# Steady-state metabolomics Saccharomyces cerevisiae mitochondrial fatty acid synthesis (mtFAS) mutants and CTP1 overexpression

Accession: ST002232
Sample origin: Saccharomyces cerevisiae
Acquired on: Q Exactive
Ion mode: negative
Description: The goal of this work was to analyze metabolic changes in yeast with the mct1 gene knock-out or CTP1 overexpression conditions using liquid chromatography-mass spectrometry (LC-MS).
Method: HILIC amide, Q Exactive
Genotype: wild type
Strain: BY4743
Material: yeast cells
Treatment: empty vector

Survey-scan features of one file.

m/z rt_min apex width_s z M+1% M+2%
308.795 12.15 5.3e7 24 - - -
96.960 12.15 1.7e9 3 1 0 -
406.762 12.18 3.5e7 21 1 4 -
232.883 12.20 2.7e8 22 1 0 9
640.653 12.20 3.7e7 18 1 5 49
96.960 12.21 2.0e9 3 - - -
504.730 12.21 5.6e7 18 1 4 38
368.806 12.23 3.9e7 17 - - -
96.961 12.24 2.2e9 1 1 0 -
346.056 12.25 5.5e7 13 - - -
96.960 12.25 2.2e9 5 1 0 4
194.928 12.25 1.9e8 8 1 0 2
606.075 12.25 3.5e7 6 - - -
444.023 12.27 5.2e7 7 - - -
420.996 12.30 6.9e7 4 1 10 4
98.956 12.30 5.1e7 3 - - -
96.960 12.31 1.5e9 3 - - -
323.029 12.32 4.2e7 8 1 11 2
565.048 12.34 7.6e7 5 1 18 5
96.960 12.36 3.7e8 6 - - -
78.959 12.38 3.5e7 1 - - -
78.959 12.39 5.5e7 1 - - -
540.054 12.46 8.4e7 6 1 18 4
760.079 12.46 3.2e7 5 1 25 7
78.959 12.49 1.2e8 20 - - -
176.936 12.49 5.9e7 9 - - -
96.971 12.52 1.6e8 1 - - -
96.970 12.53 1.7e8 1 - - -
558.061 12.55 3.6e7 7 1 14 -
438.102 12.55 7.2e8 7 1 14 4
96.971 12.55 1.7e8 1 - - -
96.970 12.56 1.8e8 10 - - -
259.022 12.56 1.6e8 6 1 7 2
341.128 12.56 5.2e7 6 1 18 -
386.130 12.56 3.6e7 6 - - -
149.046 12.57 4.6e7 6 - - -
340.125 12.58 4.0e8 6 - - -
250.093 12.58 7.6e7 6 - - -
142.051 12.58 6.2e7 6 1 7 -
600.155 12.58 2.8e7 5 - - -
184.986 12.62 3.1e7 8 1 4 -
362.051 12.66 3.8e7 6 1 11 2
96.960 12.68 6.2e7 7 - - -
259.022 12.78 1.7e8 7 1 7 2
78.959 12.79 5.4e7 1 - - -
191.020 12.79 1.3e8 12 1 7 2
111.009 12.80 5.2e7 12 - - -
426.022 12.82 7.0e7 7 1 11 3
402.995 12.88 4.0e7 7 1 10 3
78.959 12.90 4.3e7 3 - - -
305.069 12.91 4.9e7 5 2 23 -
611.145 12.91 1.3e8 5 1 24 9
425.081 12.93 1.4e8 6 1 15 8
78.959 12.95 3.9e7 3 - - -
338.989 12.99 2.9e8 7 1 7 3
78.959 12.99 3.5e7 1 - - -
221.060 13.01 3.2e7 8 - - -
96.961 13.04 5.1e7 18 - - -
78.959 13.04 3.3e7 4 - - -
145.099 13.57 3.0e7 11 1 7 -
307.151 15.07 1.5e8 11 1 14 2
307.151 15.33 1.8e8 16 - - -
217.119 15.34 2.9e7 17 - - -
173.105 15.38 3.5e8 11 1 7 -
131.083 15.40 2.3e8 11 - - -
145.098 15.43 1.4e9 6 1 0 -
146.102 15.45 7.8e7 12 1 6 -
145.098 15.48 1.3e9 3 - - -
